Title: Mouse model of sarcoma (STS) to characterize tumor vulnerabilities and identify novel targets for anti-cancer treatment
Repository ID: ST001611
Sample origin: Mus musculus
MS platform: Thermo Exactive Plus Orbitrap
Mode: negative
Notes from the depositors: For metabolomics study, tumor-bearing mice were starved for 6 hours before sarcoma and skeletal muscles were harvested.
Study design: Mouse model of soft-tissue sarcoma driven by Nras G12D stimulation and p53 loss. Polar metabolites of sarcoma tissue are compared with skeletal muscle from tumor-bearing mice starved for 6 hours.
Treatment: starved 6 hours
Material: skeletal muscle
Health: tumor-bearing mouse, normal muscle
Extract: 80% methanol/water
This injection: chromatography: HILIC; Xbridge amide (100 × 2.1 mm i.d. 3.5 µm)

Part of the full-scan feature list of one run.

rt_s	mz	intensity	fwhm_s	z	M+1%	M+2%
110	339.233	4.1e6	8	1	22	3
110	143.108	1.9e6	6	1	8	-
110	122.976	6.8e5	5	-	-	-
110	94.981	4.2e5	7	-	-	-
110	233.191	3.7e5	7	1	20	-
111	283.264	1.8e7	8	1	19	2
111	121.029	7.5e6	6	-	-	-
111	150.002	5.4e6	5	1	8	5
111	146.025	1.8e6	6	1	8	-
111	129.092	4.8e5	5	-	-	-
111	152.039	3.5e5	5	-	-	-
111	144.045	3.5e5	6	-	-	-
112	358.297	2.9e6	16	1	21	2
112	298.275	4.8e5	8	1	22	-
113	242.176	8.2e5	6	1	14	-
113	334.252	4.7e5	17	-	-	-
113	159.060	4.2e5	10	1	6	-
113	134.895	3.9e5	26	-	-	-
116	192.067	3.9e5	10	1	12	-
116	115.076	3.9e5	12	-	-	-
117	89.024	2.6e7	5	-	-	-
117	201.026	2.0e6	9	1	9	14
117	217.003	1.5e6	9	1	6	-
117	141.017	1.0e6	19	1	4	-
119	182.930	1.9e6	7	1	12	43
119	209.949	1.7e6	7	1	11	15
119	155.911	1.6e6	10	1	13	78
121	166.018	3.0e6	24	1	4	4
121	128.892	1.2e6	12	-	-	-
123	89.024	3.6e7	9	1	4	1
128	89.024	4.5e7	7	1	3	-
128	130.889	1.3e6	20	1	10	41
128	92.928	9.0e5	11	-	-	-
129	128.892	1.1e6	6	1	13	-
129	94.925	6.8e5	11	-	-	-
129	146.867	4.4e5	13	-	-	-
129	144.870	4.0e5	13	-	-	-
130	218.103	1.6e6	32	1	10	-
130	241.012	7.1e5	15	-	-	-
130	142.999	4.4e5	15	1	6	-
130	71.014	4.0e5	18	-	-	-
130	73.029	3.5e5	6	-	-	-
133	124.991	8.7e5	10	-	-	-
134	94.925	7.0e5	5	-	-	-
134	71.014	3.8e5	9	-	-	-
135	386.328	6.0e6	11	1	25	3
135	362.284	2.4e6	11	1	21	30
136	73.029	3.7e5	7	-	-	-
138	103.040	7.4e5	22	-	-	-
140	89.024	8.0e7	11	-	-	-
141	94.925	7.3e5	10	-	-	-
143	87.009	3.5e6	11	-	-	-
143	122.976	8.7e5	5	-	-	-
143	116.928	4.0e5	4	-	-	-
144	89.024	1.2e8	5	-	-	-
144	196.028	1.0e6	16	-	-	-
144	103.040	9.3e5	11	-	-	-
145	87.009	4.4e6	16	1	3	2
145	166.018	3.7e6	13	-	-	-
145	124.991	3.4e6	20	-	-	-
146	122.976	1.1e6	17	1	2	5
146	201.038	4.1e5	14	1	8	-
146	80.917	3.9e5	12	-	-	-
147	71.014	4.5e5	5	-	-	-
149	89.024	1.2e8	7	-	-	-
151	124.007	4.6e5	10	-	-	-
155	89.024	1.3e8	6	1	0	-
156	71.014	3.6e5	11	-	-	-
159	747.521	9.9e5	5	1	44	12
161	89.024	2.0e8	7	-	-	-
161	241.012	1.2e7	5	1	7	34
161	142.999	7.8e6	5	1	5	-
161	885.554	3.7e6	5	1	51	19
161	173.009	2.6e6	5	1	7	-
161	208.986	2.6e6	5	1	6	29
161	205.035	2.1e6	5	1	7	-
161	71.014	7.8e5	21	1	4	-
161	137.987	7.0e5	5	-	-	-
161	834.532	6.6e5	6	1	58	20
161	129.019	6.3e5	6	1	6	-
161	883.539	6.1e5	5	1	54	-
161	112.988	5.8e5	5	-	-	-
161	99.009	5.7e5	5	-	-	-
161	111.009	4.9e5	5	-	-	-
161	263.041	3.8e5	3	-	-	-
161	145.014	3.7e5	5	-	-	-
162	281.249	3.1e6	5	1	20	-
162	255.233	3.0e6	6	1	17	-
162	279.233	2.5e6	5	1	17	-
162	134.074	1.1e6	6	1	6	32
162	253.217	1.1e6	6	1	15	-
162	496.297	9.5e5	5	1	27	60
162	460.320	8.9e5	5	1	25	30
162	470.281	6.9e5	6	1	28	59
162	484.365	6.8e5	5	1	26	-
162	458.304	6.6e5	5	1	26	26
162	494.281	6.4e5	5	1	31	71
162	283.264	6.3e5	6	1	22	-
162	434.305	6.1e5	6	1	28	32
162	178.064	6.0e5	6	1	7	31
162	458.349	5.2e5	3	1	31	-
162	482.349	5.0e5	5	1	29	-
163	121.041	1.0e6	5	-	-	-
163	251.202	5.2e5	6	1	14	-
165	227.202	8.9e5	6	1	14	-
165	92.928	5.9e5	13	-	-	-
165	221.012	4.6e5	13	-	-	-
165	94.925	4.1e5	14	-	-	-
165	602.302	4.0e5	6	1	33	28
166	225.186	4.4e5	6	1	17	-
170	103.040	1.5e6	13	-	-	-
170	462.299	1.4e6	7	1	24	-
170	524.278	1.3e6	5	1	30	-
170	464.315	5.5e5	10	1	31	4
170	554.303	4.7e5	11	1	25	26
173	90.028	7.8e6	20	-	-	-
175	558.334	1.5e6	6	1	26	33
175	226.996	1.3e6	18	1	6	37
175	111.020	8.2e5	5	-	-	-
175	436.284	7.9e5	7	1	21	4
175	101.024	4.0e5	30	-	-	-
176	580.363	3.9e5	8	1	28	-
177	582.378	2.0e6	8	1	30	6
177	530.301	9.5e5	7	1	25	30
178	612.391	1.2e6	7	1	31	7
178	111.020	1.1e6	5	1	6	-
178	578.347	5.0e5	9	1	33	-
178	71.014	4.3e5	6	-	-	-
179	89.024	2.6e8	13	-	-	-
179	554.347	4.7e6	7	1	29	6
181	584.358	3.6e6	8	1	30	6
183	89.052	3.7e5	15	-	-	-
184	478.294	3.6e5	8	1	28	-
185	480.310	1.1e6	11	1	24	-
185	73.029	7.0e5	24	-	-	-
185	386.213	4.0e5	14	1	33	-
188	452.278	9.0e5	9	1	23	-
194	89.024	2.7e8	18	1	4	1
194	201.038	1.7e6	25	1	7	-
194	228.993	5.2e5	25	-	-	-
195	87.009	8.5e5	39	-	-	-
195	119.035	3.9e5	26	-	-	-
196	103.040	3.1e6	36	1	5	-
196	71.014	6.4e5	16	-	-	-
196	89.033	4.2e5	10	-	-	-
198	89.052	4.2e5	13	-	-	-
198	89.015	4.0e5	10	-	-	-
199	89.034	4.2e5	10	-	-	-
200	73.029	4.0e6	13	-	-	-
202	89.027	1.4e6	13	-	-	-
202	129.019	7.0e5	13	-	-	-
202	281.052	6.1e5	17	1	11	-
203	90.028	8.9e6	10	-	-	-
204	226.996	1.5e6	27	-	-	-
204	142.999	1.4e6	22	1	5	-
204	173.009	8.3e5	26	1	9	-
204	309.047	3.5e5	26	1	14	-
206	187.042	4.8e5	22	1	9	25
206	111.009	4.7e5	21	-	-	-
208	89.024	9.5e7	6	-	-	-
208	91.029	4.7e5	5	-	-	-
209	118.023	1.4e6	10	-	-	-
211	129.019	8.9e5	9	1	7	-
212	73.029	3.9e6	8	-	-	-
212	141.017	3.6e5	40	-	-	-
214	111.009	3.8e5	19	-	-	-
216	218.103	1.3e7	18	1	10	1
216	129.019	8.8e5	13	1	7	1
217	137.036	5.2e5	16	1	6	-
218	117.019	5.9e7	33	1	5	1
218	175.025	1.1e7	14	1	7	1
218	73.029	6.5e6	11	1	3	-
218	128.035	2.7e6	18	1	6	1
218	99.009	1.9e6	32	1	5	1
218	146.046	3.5e5	18	1	5	10
219	73.029	6.3e6	4	1	4	1
219	115.004	1.2e6	11	1	4	6
219	174.017	1.0e6	15	1	10	-
219	888.581	6.3e5	20	1	61	18
222	73.029	5.2e6	5	1	4	-
222	105.019	6.2e5	11	1	4	-
222	211.001	6.1e5	20	1	6	1
226	105.019	5.3e5	12	1	4	-
227	118.023	1.7e6	9	-	-	-
227	115.004	8.9e5	12	-	-	-
228	134.047	3.9e5	6	1	7	-
230	89.024	7.9e6	17	-	-	-
235	94.981	4.8e5	82	-	-	-
235	134.047	4.7e5	13	1	6	-
238	135.031	4.0e6	19	1	5	-
238	171.139	5.1e5	40	-	-	-
248	89.024	4.3e6	25	-	-	-
248	243.062	2.1e6	17	1	10	1
248	151.026	9.6e5	5	-	-	-
248	171.139	5.6e5	8	-	-	-
250	112.052	6.9e6	20	1	5	-
254	171.139	5.4e5	5	-	-	-
256	134.047	7.1e5	23	1	6	-
258	151.026	2.4e6	17	1	6	-
258	171.139	5.6e5	15	-	-	-
264	864.581	1.9e6	41	1	53	-
266	157.037	5.0e6	8	1	5	1
266	73.029	7.9e5	9	-	-	-
266	245.078	5.0e5	22	1	10	1
267	114.031	7.8e5	16	1	3	-
268	97.004	3.7e5	16	1	3	-
272	89.024	2.5e6	31	-	-	-
274	171.139	5.1e5	6	-	-	-
278	73.029	6.7e5	21	-	-	-
278	171.139	5.2e5	10	-	-	-
288	141.017	5.1e5	48	-	-	-
298	840.582	9.6e5	41	1	50	-
301	73.029	5.7e5	13	-	-	-
301	171.139	4.8e5	21	-	-	-
302	89.024	1.6e6	40	-	-	-
308	141.017	7.6e5	27	-	-	-
308	73.029	5.0e5	11	-	-	-
324	267.074	3.4e6	26	1	11	1
326	171.139	4.5e5	6	-	-	-
335	141.017	8.2e5	15	-	-	-
335	73.029	4.9e5	25	-	-	-
335	171.139	4.4e5	20	-	-	-
336	89.024	1.3e6	7	-	-	-
336	816.580	1.1e6	56	1	49	-
348	163.061	1.3e6	9	-	-	-
354	89.025	1.2e6	9	-	-	-
355	223.082	2.0e6	30	1	9	1
355	141.017	9.0e5	12	-	-	-
355	171.139	4.5e5	7	-	-	-
358	73.029	5.0e5	28	-	-	-
360	141.017	8.7e5	9	-	-	-
361	163.061	1.6e6	21	-	-	-
363	89.024	1.1e6	12	-	-	-
372	89.024	9.8e5	25	-	-	-
373	171.139	4.8e5	35	-	-	-
379	73.029	5.4e5	12	-	-	-
381	242.078	5.6e5	23	1	9	1
382	164.072	4.1e6	6	-	-	-
388	164.072	8.1e6	6	-	-	-
388	147.045	3.5e5	8	-	-	-
393	147.045	4.8e5	5	-	-	-
398	203.083	4.9e6	22	1	12	1
399	164.072	1.5e7	12	1	10	-
399	147.045	7.4e5	12	1	10	-
399	892.613	6.9e5	17	1	56	16
399	128.035	5.8e5	11	1	5	-
399	171.139	5.0e5	24	-	-	-
400	243.062	3.2e6	13	1	10	1
402	818.596	5.9e5	22	1	50	11
405	118.023	3.9e5	14	1	2	-
407	130.087	2.8e7	22	1	0	-
407	117.019	8.1e6	14	1	0	1
407	131.091	1.8e6	22	1	3	-
412	151.061	4.7e5	15	1	7	-
413	175.025	4.9e6	8	1	7	1
419	134.047	9.1e5	91	1	6	-
421	258.075	6.5e5	8	1	8	32
424	222.098	9.2e5	10	1	8	1
426	148.044	4.0e6	9	1	5	4
426	141.017	1.4e6	65	1	5	-
426	135.030	9.4e5	9	1	4	1
426	328.108	4.2e5	5	1	11	3
429	217.003	3.0e6	21	1	7	1
429	201.026	3.0e6	21	1	10	14
429	167.021	1.4e6	12	1	9	1
431	166.029	1.9e6	6	-	-	-
431	266.019	6.5e5	7	-	-	-
433	291.044	8.8e5	6	-	-	-
433	541.073	3.8e5	7	-	-	-
435	624.069	1.8e7	9	1	15	21
435	749.086	1.8e7	7	1	18	28
435	125.007	8.4e6	9	1	4	14
435	999.115	1.9e6	7	-	-	-
435	874.602	1.7e6	7	1	63	23
435	811.592	9.2e5	7	2	67	-
435	628.061	4.3e5	8	-	-	-
436	124.007	1.1e9	9	1	0	5
436	249.022	1.1e8	8	1	4	9
436	499.051	4.0e7	9	1	11	16
436	125.010	2.4e7	9	-	-	-
436	874.101	1.3e7	7	1	40	32
436	374.037	6.7e6	9	1	6	13
436	125.004	4.2e6	8	1	8	28
436	936.607	2.7e6	7	1	81	42
436	106.981	2.3e6	9	-	-	-
436	937.108	1.4e6	7	2	153	-
436	250.021	8.7e5	8	-	-	-
436	128.007	4.4e5	7	-	-	-
436	999.617	3.7e5	5	-	-	-
437	503.043	4.7e5	7	-	-	-
438	180.067	3.7e6	10	-	-	-
438	124.016	9.5e5	9	-	-	-
439	174.041	2.0e6	13	-	-	-
439	396.007	6.5e5	11	1	20	24
439	411.984	6.1e5	13	-	-	-
439	521.034	4.9e5	11	-	-	-
441	271.004	1.9e6	7	1	4	8
441	266.019	7.6e5	7	1	13	16
441	346.990	5.4e5	6	-	-	-
441	331.013	4.8e5	13	1	14	25
441	245.043	4.7e5	7	-	-	-
441	286.978	4.2e5	6	-	-	-
442	116.072	8.1e6	8	1	5	-
442	452.138	1.1e6	5	1	14	7
442	281.997	9.1e5	7	-	-	-
444	114.056	9.8e6	7	1	5	-
444	126.012	3.7e5	6	-	-	-
445	304.071	6.4e5	10	1	8	4
446	201.025	3.6e6	17	1	11	14
446	181.072	2.2e6	7	1	6	1
448	217.003	4.5e6	16	1	7	1
448	287.161	1.5e6	6	1	13	2
448	213.125	5.0e5	6	1	11	-
448	586.097	3.8e5	6	1	20	-
449	179.056	2.8e6	10	1	7	1
449	113.025	1.5e6	9	1	6	-
449	141.017	1.5e6	17	1	5	-
449	215.033	1.5e6	7	1	6	33
449	101.024	6.6e5	9	1	4	-
449	161.046	5.9e5	9	1	8	-
449	143.035	5.8e5	9	1	7	-
449	367.106	4.3e5	7	1	14	-
450	181.029	1.1e6	11	1	4	4
451	174.041	6.6e6	5	1	7	1
451	147.030	9.4e5	5	1	5	-
451	130.051	4.5e5	5	-	-	-
453	304.061	1.4e6	6	1	10	-
453	174.993	4.9e5	14	1	6	-
453	664.120	4.1e5	5	1	23	-
454	133.014	2.5e7	9	1	4	1
454	115.004	2.9e6	8	1	4	1
454	226.996	1.5e6	7	1	6	-
454	125.018	9.6e5	5	-	-	-
454	192.991	7.1e5	8	1	7	-
455	303.084	4.1e6	6	1	12	2
455	285.073	1.8e6	6	1	12	-
455	650.149	6.2e5	5	-	-	-
455	286.060	6.1e5	12	1	8	5
455	211.001	4.7e5	14	1	7	-
455	331.072	4.4e5	7	-	-	-
456	558.066	1.1e7	5	1	19	4
456	471.071	9.3e5	6	1	14	-
456	475.097	7.3e5	6	-	-	-
456	428.059	6.7e5	6	-	-	-
456	480.077	5.2e5	5	-	-	-
456	604.070	4.0e5	5	-	-	-
456	368.038	3.8e5	5	-	-	-
457	346.056	1.4e8	7	1	11	2
457	693.123	6.0e6	6	1	23	-
457	518.069	4.5e6	5	1	16	4
457	516.054	3.2e6	6	1	15	-
457	195.051	1.7e6	7	1	6	-
457	473.082	1.3e6	5	1	15	-
457	134.047	5.5e5	9	-	-	-
457	534.064	3.9e5	5	-	-	-
457	305.028	3.7e5	6	-	-	-
458	171.006	2.5e7	7	1	3	1
458	653.142	5.5e6	5	-	-	-
458	606.075	3.5e6	5	-	-	-
458	341.005	3.0e6	6	1	6	3
458	478.091	2.3e6	6	1	14	-
458	302.534	2.2e6	6	2	18	-
458	343.021	1.1e6	6	-	-	-
458	239.034	1.1e6	6	1	8	-
458	328.058	7.5e5	6	-	-	-
458	168.028	5.3e5	6	-	-	-
458	493.109	4.9e5	5	-	-	-
458	670.094	4.6e5	6	-	-	-
460	306.077	1.2e8	6	1	11	4
460	146.046	8.3e7	6	1	6	1
460	128.035	1.4e7	6	1	6	-
460	102.056	6.9e6	6	1	5	-
460	168.991	5.4e6	7	1	3	3
460	476.075	3.3e6	6	1	16	3
460	338.990	2.5e6	6	1	7	4
460	272.089	1.5e6	6	1	10	-
460	324.094	8.5e5	6	-	-	-
460	493.027	7.8e5	5	-	-	-
460	108.013	6.4e5	5	-	-	-
460	135.029	5.6e5	5	-	-	-
460	288.066	5.4e5	6	-	-	-
460	630.115	4.7e5	5	-	-	-
460	495.042	4.3e5	5	-	-	-
460	431.091	3.8e5	6	-	-	-
461	323.029	1.5e7	7	1	9	2
461	654.125	9.8e6	5	1	24	8
461	694.106	5.1e6	5	-	-	-
461	154.975	5.0e6	6	-	-	-
461	517.038	3.2e6	5	1	13	-
461	519.054	3.0e6	5	-	-	-
461	244.023	1.5e6	6	-	-	-
461	671.077	1.2e6	5	-	-	-
461	462.059	1.0e6	5	-	-	-
461	503.022	1.0e6	6	-	-	-
461	494.093	8.3e5	5	-	-	-
461	324.974	7.4e5	5	-	-	-
461	369.022	6.6e5	6	-	-	-
461	472.055	6.3e5	5	-	-	-
461	308.978	4.9e5	5	-	-	-
461	613.142	4.1e5	6	-	-	-
